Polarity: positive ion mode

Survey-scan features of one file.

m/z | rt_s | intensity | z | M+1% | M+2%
296.943 | 43 | 5.1e1 | - | - | -
701.797 | 43 | 4.9e1 | - | - | -
244.868 | 43 | 4.7e1 | - | - | -
450.901 | 43 | 4.7e1 | - | - | -
140.963 | 44 | 2.9e2 | - | - | -
213.918 | 44 | 2.3e2 | - | - | -
224.992 | 44 | 2.0e2 | - | - | -
128.021 | 44 | 1.4e2 | - | - | -
299.902 | 44 | 1.0e2 | - | - | -
112.970 | 44 | 9.7e1 | - | - | -
214.917 | 44 | 6.5e1 | - | - | -
269.951 | 44 | 6.3e1 | - | - | -
441.880 | 44 | 5.9e1 | - | - | -
129.026 | 44 | 4.6e1 | - | - | -
320.867 | 46 | 8.3e2 | - | - | -
274.876 | 47 | 3.1e2 | - | - | -
528.756 | 47 | 1.9e2 | - | - | -
626.690 | 47 | 1.5e2 | - | - | -
610.720 | 47 | 1.3e2 | - | - | -
716.616 | 47 | 2.8e2 | - | - | -
632.649 | 47 | 2.7e2 | - | - | -
718.608 | 47 | 2.0e2 | - | - | -
634.652 | 47 | 1.8e2 | - | - | -
710.657 | 47 | 1.6e2 | - | - | -
802.570 | 47 | 1.6e2 | - | - | -
190.916 | 47 | 1.1e2 | - | - | -
462.771 | 47 | 7.7e1 | - | - | -
376.812 | 47 | 6.4e1 | - | - | -
290.846 | 48 | 2.9e3 | - | - | -
206.881 | 48 | 1.7e3 | - | - | -
542.730 | 48 | 1.0e3 | - | - | -
292.848 | 48 | 9.9e2 | - | - | -
122.923 | 48 | 9.9e2 | - | - | -
458.770 | 48 | 8.5e2 | - | - | -
208.886 | 48 | 5.7e2 | - | - | -
544.728 | 48 | 5.5e2 | - | - | -
460.769 | 48 | 3.9e2 | - | - | -
124.924 | 48 | 2.1e2 | - | - | -
548.694 | 48 | 2.0e2 | - | - | -
374.811 | 48 | 1.8e2 | - | - | -
294.848 | 48 | 1.5e2 | - | - | -
618.671 | 48 | 1.2e2 | - | - | -
628.688 | 48 | 1.1e2 | - | - | -
712.652 | 48 | 1.1e2 | - | - | -
207.893 | 48 | 7.2e1 | - | - | -
532.703 | 48 | 3.5e2 | - | - | -
112.897 | 49 | 6.0e2 | - | - | -
185.033 | 50 | 2.7e2 | - | - | -
296.069 | 50 | 7.3e1 | - | - | -
105.110 | 50 | 7.8e1 | - | - | -
104.104 | 51 | 4.8e2 | - | - | -
130.050 | 51 | 3.3e2 | - | - | -
186.018 | 51 | 1.7e2 | - | - | -
174.895 | 51 | 1.3e2 | - | - | -
102.055 | 51 | 1.2e2 | - | - | -
258.112 | 51 | 8.5e1 | - | - | -
104.070 | 52 | 1.4e2 | - | - | -
215.019 | 52 | 1.2e2 | - | - | -
149.066 | 52 | 5.3e1 | - | - | -
148.059 | 52 | 3.9e2 | - | - | -
147.077 | 52 | 2.1e2 | - | - | -
203.054 | 52 | 5.1e1 | - | - | -
219.027 | 53 | 2.4e2 | - | - | -
455.116 | 53 | 6.6e2 | - | - | -
381.081 | 54 | 2.3e2 | - | - | -
457.117 | 54 | 9.7e1 | - | - | -
353.087 | 54 | 9.0e1 | - | - | -
249.039 | 54 | 5.9e1 | - | - | -
138.054 | 54 | 3.6e2 | - | - | -
293.063 | 55 | 7.7e2 | - | - | -
263.016 | 55 | 6.0e2 | - | - | -
116.069 | 55 | 3.5e2 | - | - | -
161.091 | 55 | 8.7e1 | - | - | -
193.070 | 55 | 8.2e1 | - | - | -
264.023 | 55 | 6.4e1 | - | - | -
543.131 | 56 | 9.0e2 | 1 | 26 | -
325.112 | 56 | 6.4e2 | - | - | -
335.064 | 56 | 4.4e2 | - | - | -
343.126 | 56 | 2.8e2 | - | - | -
490.179 | 56 | 2.8e2 | - | - | -
489.193 | 56 | 1.5e2 | - | - | -
1227.368 | 56 | 5.4e1 | - | - | -
348.069 | 56 | 8.1e2 | - | - | -
127.038 | 56 | 2.7e2 | - | - | -
145.051 | 56 | 1.7e2 | - | - | -
163.060 | 56 | 1.2e2 | - | - | -
123.057 | 56 | 1.2e2 | - | - | -
279.047 | 56 | 6.0e1 | - | - | -
381.067 | 57 | 3.2e3 | - | - | -
383.079 | 57 | 8.2e2 | 1 | 19 | 5
723.195 | 57 | 4.9e2 | 1 | 28 | -
276.121 | 57 | 2.8e2 | - | - | -
707.217 | 57 | 1.3e2 | - | - | -
738.156 | 57 | 1.3e2 | - | - | -
503.211 | 57 | 1.2e2 | - | - | -
476.161 | 57 | 9.2e1 | - | - | -
1066.307 | 57 | 8.5e1 | - | - | -
432.171 | 57 | 6.6e1 | - | - | -
152.056 | 57 | 4.8e1 | - | - | -
382.079 | 57 | 1.0e3 | - | - | -
365.106 | 57 | 3.9e2 | 1 | 15 | -
161.095 | 57 | 5.8e1 | - | - | -
448.165 | 57 | 5.6e1 | - | - | -
643.173 | 58 | 7.0e1 | - | - | -
739.149 | 58 | 5.8e1 | - | - | -
396.037 | 58 | 5.5e1 | - | - | -
1201.262 | 58 | 4.8e1 | - | - | -
837.133 | 58 | 4.7e1 | - | - | -
460.205 | 58 | 1.9e2 | - | - | -
118.087 | 59 | 1.3e2 | - | - | -
517.004 | 59 | 1.2e2 | - | - | -
859.116 | 59 | 1.1e2 | - | - | -
265.022 | 59 | 6.5e1 | - | - | -
277.034 | 59 | 1.1e2 | - | - | -
797.135 | 59 | 7.6e1 | - | - | -
396.033 | 63 | 5.5e1 | - | - | -
242.993 | 68 | 2.2e2 | - | - | -
169.015 | 68 | 7.1e1 | - | - | -
276.123 | 72 | 7.3e1 | - | - | -
277.106 | 76 | 6.1e1 | - | - | -
263.021 | 76 | 9.1e1 | - | - | -
152.056 | 77 | 6.4e1 | - | - | -
118.086 | 78 | 1.5e2 | - | - | -
348.068 | 79 | 1.0e3 | 1 | 18 | -
484.123 | 79 | 1.7e2 | - | - | -
277.033 | 79 | 1.3e2 | - | - | -
146.092 | 79 | 7.2e1 | - | - | -
161.093 | 79 | 8.2e1 | - | - | -
150.059 | 85 | 1.4e2 | - | - | -
133.034 | 85 | 7.2e1 | - | - | -
133.031 | 86 | 6.3e1 | - | - | -
242.992 | 88 | 2.2e2 | - | - | -
462.984 | 89 | 9.3e1 | 1 | 27 | 23
143.034 | 89 | 7.0e1 | - | - | -
169.014 | 89 | 2.2e2 | - | - | -
449.976 | 89 | 9.6e1 | - | - | -
405.987 | 89 | 7.5e1 | - | - | -
113.024 | 89 | 7.4e1 | - | - | -
125.025 | 89 | 6.0e1 | - | - | -
227.019 | 89 | 5.9e1 | - | - | -
461.978 | 89 | 5.4e1 | - | - | -
450.980 | 90 | 6.1e1 | - | - | -
141.020 | 90 | 6.0e1 | - | - | -
222.063 | 90 | 5.7e1 | - | - | -
393.983 | 91 | 1.6e2 | - | - | -
437.976 | 92 | 1.6e2 | - | - | -
129.019 | 92 | 1.5e2 | - | - | -
139.004 | 92 | 1.2e2 | - | - | -
438.985 | 92 | 1.1e2 | 1 | 26 | 42
337.091 | 96 | 1.1e2 | 2 | 29 | -
141.959 | 102 | 5.4e1 | - | - | -
165.054 | 107 | 4.5e2 | - | - | -
123.043 | 107 | 4.3e2 | - | - | -
166.061 | 107 | 7.6e1 | - | - | -
643.169 | 108 | 3.2e2 | - | - | -
514.123 | 108 | 9.2e1 | - | - | -
130.051 | 108 | 5.9e1 | - | - | -
322.085 | 108 | 4.4e2 | 2 | 33 | -
330.061 | 109 | 7.2e1 | - | - | -
332.135 | 109 | 1.8e2 | - | - | -
113.034 | 110 | 1.0e2 | - | - | -
229.157 | 110 | 6.3e1 | - | - | -
158.964 | 110 | 5.2e1 | - | - | -
205.036 | 110 | 4.7e1 | - | - | -
182.079 | 112 | 6.0e2 | 1 | 16 | -
165.053 | 112 | 4.0e2 | - | - | -
613.161 | 112 | 3.0e2 | 1 | 24 | 11
147.046 | 112 | 7.4e1 | - | - | -
307.080 | 113 | 3.5e2 | 1 | 24 | -
136.075 | 113 | 1.9e2 | 1 | 16 | -
484.118 | 113 | 9.3e1 | - | - | -
346.055 | 113 | 8.5e1 | - | - | -
289.975 | 113 | 8.0e1 | - | - | -
166.062 | 113 | 5.1e1 | - | - | -
355.075 | 113 | 4.8e1 | - | - | -
101.024 | 113 | 1.8e2 | - | - | -
269.165 | 113 | 7.2e1 | - | - | -
241.159 | 114 | 6.5e1 | - | - | -
170.045 | 115 | 6.3e1 | - | - | -
169.015 | 116 | 5.1e1 | - | - | -
132.101 | 117 | 3.5e2 | - | - | -
348.071 | 117 | 3.0e2 | - | - | -
269.109 | 119 | 4.8e2 | 1 | 17 | -
136.062 | 119 | 3.3e2 | 1 | 10 | -
141.960 | 121 | 4.7e1 | - | - | -
133.109 | 122 | 5.5e1 | - | - | -
132.099 | 123 | 5.4e2 | - | - | -
152.059 | 123 | 1.6e2 | - | - | -
284.105 | 123 | 9.8e1 | - | - | -
268.104 | 124 | 7.6e1 | - | - | -
229.158 | 129 | 1.2e2 | - | - | -
141.963 | 130 | 5.1e1 | - | - | -
261.149 | 131 | 8.1e1 | - | - | -
160.076 | 136 | 1.2e2 | 1 | 13 | -
283.130 | 140 | 5.5e1 | - | - | -
247.133 | 148 | 7.1e1 | - | - | -
113.966 | 149 | 4.8e1 | - | - | -
349.998 | 151 | 8.8e1 | - | - | -
167.091 | 153 | 1.7e2 | - | - | -
121.085 | 153 | 1.0e2 | - | - | -
368.101 | 157 | 5.7e1 | - | - | -
155.036 | 158 | 4.6e1 | - | - | -
221.123 | 162 | 5.1e1 | - | - | -
219.137 | 164 | 1.4e2 | - | - | -
404.150 | 166 | 5.4e1 | - | - | -
219.052 | 167 | 1.5e2 | - | - | -
219.053 | 171 | 1.6e2 | - | - | -
233.155 | 171 | 9.0e1 | - | - | -
203.139 | 171 | 9.6e1 | - | - | -
474.174 | 176 | 4.3e2 | 1 | 28 | -
319.136 | 176 | 6.3e1 | - | - | -
298.101 | 182 | 9.4e1 | - | - | -
130.968 | 182 | 5.1e1 | - | - | -
501.122 | 183 | 1.2e2 | - | - | -
231.171 | 186 | 6.1e1 | - | - | -
229.155 | 186 | 6.6e1 | - | - | -
757.182 | 187 | 5.9e1 | - | - | -
448.194 | 188 | 5.5e2 | 1 | 28 | -
700.151 | 189 | 6.7e1 | - | - | -
205.098 | 192 | 2.5e2 | - | - | -
188.071 | 192 | 4.9e2 | - | - | -
307.172 | 194 | 9.8e1 | - | - | -
338.089 | 198 | 2.4e2 | 1 | 21 | -
359.238 | 198 | 7.5e1 | - | - | -
231.173 | 201 | 1.9e2 | - | - | -
130.969 | 205 | 5.2e1 | - | - | -
158.963 | 208 | 1.0e2 | - | - | -
611.165 | 211 | 5.2e1 | - | - | -
128.957 | 211 | 4.7e1 | - | - | -
693.084 | 216 | 1.1e2 | - | - | -
581.147 | 216 | 4.0e3 | 1 | 35 | 9
580.136 | 216 | 1.0e2 | - | - | -
613.137 | 216 | 9.9e1 | - | - | -
579.128 | 217 | 7.0e1 | - | - | -
177.056 | 219 | 1.0e2 | - | - | -
727.200 | 220 | 6.3e1 | - | - | -
113.966 | 220 | 5.2e1 | - | - | -
743.207 | 223 | 5.5e1 | - | - | -
128.953 | 224 | 4.7e1 | - | - | -
408.185 | 226 | 1.0e2 | 1 | 19 | -
595.166 | 227 | 2.0e2 | - | - | -
563.143 | 227 | 1.4e2 | 1 | 36 | -
1214.221 | 227 | 8.9e1 | - | - | -
265.159 | 227 | 7.9e1 | - | - | -
680.068 | 227 | 6.4e1 | - | - | -
634.058 | 227 | 6.3e1 | 2 | 40 | -
582.156 | 228 | 3.8e3 | 1 | 30 | 7
1161.299 | 228 | 3.2e2 | 1 | 55 | -
580.142 | 228 | 2.1e2 | - | - | -
613.141 | 228 | 1.9e2 | 1 | 31 | -
1741.439 | 228 | 1.9e2 | 1 | 85 | 40
608.108 | 228 | 9.3e1 | 2 | 55 | -
607.604 | 228 | 7.6e1 | - | - | -
681.073 | 228 | 5.4e1 | - | - | -
635.072 | 228 | 5.0e1 | - | - | -
579.136 | 228 | 1.3e2 | - | - | -
727.211 | 230 | 7.2e1 | 1 | 34 | -
406.165 | 230 | 5.9e1 | - | - | -
406.170 | 231 | 5.2e1 | - | - | -
245.189 | 232 | 1.1e2 | - | - | -
547.148 | 233 | 1.3e2 | - | - | -
565.150 | 234 | 4.0e3 | 1 | 48 | 13
611.156 | 235 | 4.9e3 | 1 | 44 | 14
449.112 | 235 | 1.1e2 | - | - | -
664.077 | 236 | 1.2e2 | - | - | -
643.154 | 236 | 1.1e2 | 1 | 33 | -
665.075 | 236 | 1.0e2 | - | - | -
727.210 | 238 | 2.4e2 | 1 | 40 | -
422.159 | 239 | 7.7e1 | - | - | -
595.165 | 240 | 1.5e2 | 1 | 37 | 13
337.054 | 240 | 8.6e2 | - | - | -
355.069 | 240 | 1.4e2 | - | - | -
339.060 | 240 | 4.6e1 | - | - | -
338.063 | 241 | 1.5e2 | - | - | -
618.066 | 243 | 7.6e1 | - | - | -
664.075 | 243 | 6.7e1 | - | - | -
566.156 | 244 | 4.9e3 | 1 | 35 | -
1129.306 | 244 | 4.5e2 | 1 | 57 | 21
547.141 | 244 | 3.7e2 | 1 | 33 | -
1694.454 | 244 | 3.5e2 | 1 | 59 | -
1183.223 | 244 | 1.5e2 | - | - | -
1747.364 | 244 | 1.0e2 | - | - | -
565.852 | 244 | 7.9e1 | - | - | -
592.110 | 244 | 7.6e1 | 2 | 55 | -
587.140 | 244 | 6.5e1 | - | - | -
665.085 | 244 | 5.2e1 | - | - | -
1749.383 | 244 | 4.9e1 | - | - | -
340.075 | 245 | 4.6e2 | 1 | 24 | -
437.989 | 245 | 6.6e1 | - | - | -
611.163 | 247 | 1.2e2 | - | - | -
449.106 | 247 | 1.6e3 | 1 | 26 | 6
158.959 | 249 | 7.0e1 | - | - | -
547.150 | 249 | 1.6e2 | - | - | -
1129.299 | 249 | 1.0e2 | - | - | -
618.073 | 249 | 8.5e1 | 1 | 57 | -
565.140 | 250 | 5.4e3 | - | - | -
566.157 | 250 | 2.4e3 | 1 | 29 | 7
547.142 | 250 | 1.8e2 | 1 | 34 | -
1183.228 | 250 | 8.3e1 | - | - | -
593.116 | 250 | 4.6e1 | - | - | -
1182.214 | 250 | 7.0e1 | - | - | -
592.106 | 250 | 5.5e1 | - | - | -
1184.208 | 250 | 5.0e1 | - | - | -
181.051 | 251 | 5.9e1 | - | - | -
597.180 | 253 | 1.6e2 | - | - | -
237.188 | 255 | 6.3e1 | - | - | -
235.171 | 256 | 1.2e3 | - | - | -
236.181 | 256 | 3.8e2 | - | - | -
596.171 | 257 | 3.0e3 | 1 | 30 | -
433.116 | 257 | 2.1e2 | - | - | -
648.081 | 257 | 1.7e2 | - | - | -
617.153 | 257 | 6.7e1 | 1 | 32 | -
649.085 | 258 | 1.8e2 | 1 | 25 | 27
648.075 | 258 | 1.7e2 | - | - | -
599.188 | 258 | 5.4e1 | - | - | -
480.222 | 260 | 7.1e2 | 1 | 25 | -
179.071 | 263 | 1.4e2 | 1 | 15 | -
757.199 | 263 | 4.8e3 | 1 | 37 | 11
197.081 | 263 | 7.2e1 | - | - | -
566.162 | 263 | 6.4e1 | 1 | 48 | -
810.107 | 263 | 5.5e1 | - | - | -
105.035 | 263 | 5.1e1 | - | - | -
787.210 | 265 | 3.9e3 | 1 | 40 | 13
463.129 | 265 | 8.9e1 | - | - | -
771.200 | 265 | 4.8e1 | - | - | -
625.167 | 265 | 6.1e3 | - | - | -
626.180 | 265 | 2.3e3 | 1 | 30 | 8
482.237 | 265 | 5.4e2 | 1 | 26 | 9
678.090 | 265 | 1.2e2 | - | - | -
819.206 | 265 | 6.2e1 | - | - | -
535.143 | 267 | 6.6e2 | - | - | -
536.154 | 267 | 2.0e2 | - | - | -
480.224 | 268 | 5.8e2 | 1 | 29 | -
483.245 | 270 | 1.0e2 | - | - | -
771.215 | 270 | 5.4e1 | - | - | -
683.145 | 271 | 1.1e3 | 1 | 29 | 10
653.135 | 271 | 1.4e2 | 1 | 33 | -
715.139 | 271 | 9.8e1 | 1 | 37 | -
577.153 | 272 | 4.6e1 | - | - | -
279.177 | 273 | 8.5e1 | - | - | -
433.115 | 273 | 4.2e2 | - | - | -
130.968 | 278 | 5.0e1 | - | - | -
339.071 | 279 | 1.9e2 | - | - | -
503.190 | 279 | 5.8e2 | - | - | -
341.140 | 279 | 1.5e2 | - | - | -
593.150 | 279 | 1.3e2 | 1 | 28 | -
538.229 | 279 | 1.2e2 | - | - | -
323.130 | 279 | 9.5e1 | - | - | -
358.144 | 279 | 6.6e1 | - | - | -
757.197 | 280 | 2.7e2 | 1 | 35 | -
311.130 | 280 | 1.5e2 | - | - | -
520.196 | 280 | 1.3e2 | - | - | -
669.175 | 280 | 1.0e2 | - | - | -
787.208 | 281 | 9.5e1 | - | - | -
113.964 | 281 | 5.2e1 | - | - | -
147.044 | 281 | 2.4e2 | 1 | 14 | -
165.057 | 281 | 6.0e1 | - | - | -
331.159 | 282 | 9.0e1 | - | - | -
463.125 | 283 | 2.3e2 | - | - | -
449.108 | 284 | 2.6e2 | - | - | -
339.079 | 285 | 1.0e2 | - | - | -
655.193 | 285 | 8.5e1 | - | - | -
321.063 | 287 | 8.5e1 | - | - | -
147.045 | 290 | 1.1e2 | - | - | -
375.011 | 290 | 6.2e1 | - | - | -
801.222 | 291 | 6.1e3 | 1 | 37 | 12
741.203 | 292 | 4.6e3 | 1 | 40 | 12
493.132 | 292 | 8.3e2 | 1 | 28 | 6
331.081 | 292 | 6.7e2 | 1 | 22 | -
177.056 | 292 | 5.9e1 | - | - | -
1542.424 | 292 | 4.9e1 | - | - | -
772.216 | 293 | 3.7e3 | 1 | 34 | -
825.133 | 293 | 1.2e2 | - | - | -
793.198 | 293 | 4.7e1 | - | - | -
347.078 | 294 | 1.1e2 | - | - | -
385.129 | 294 | 1.0e2 | - | - | -
655.186 | 295 | 4.6e2 | 1 | 37 | -
301.076 | 295 | 5.7e1 | - | - | -
515.154 | 296 | 1.2e2 | - | - | -
207.069 | 297 | 8.7e1 | - | - | -
567.171 | 298 | 6.2e1 | - | - | -
128.953 | 298 | 4.8e1 | - | - | -
355.123 | 298 | 5.1e1 | - | - | -
182.190 | 299 | 8.0e1 | - | - | -
347.078 | 299 | 7.6e1 | - | - | -
671.193 | 299 | 1.4e2 | - | - | -
595.171 | 300 | 9.0e1 | - | - | -
639.192 | 302 | 9.6e2 | 1 | 32 | 8
569.318 | 302 | 4.7e1 | 2 | 68 | -
609.184 | 303 | 6.8e1 | - | - | -
655.195 | 304 | 7.3e1 | - | - | -
579.172 | 305 | 7.4e1 | - | - | -
577.154 | 306 | 8.0e2 | 1 | 30 | -
625.172 | 306 | 3.8e2 | - | - | -
447.190 | 306 | 4.7e1 | - | - | -
625.179 | 307 | 4.1e2 | 1 | 33 | -
317.032 | 307 | 1.7e2 | - | - | -
130.969 | 307 | 5.1e1 | - | - | -
741.205 | 308 | 5.3e2 | 1 | 43 | 14
569.185 | 308 | 8.2e1 | - | - | -
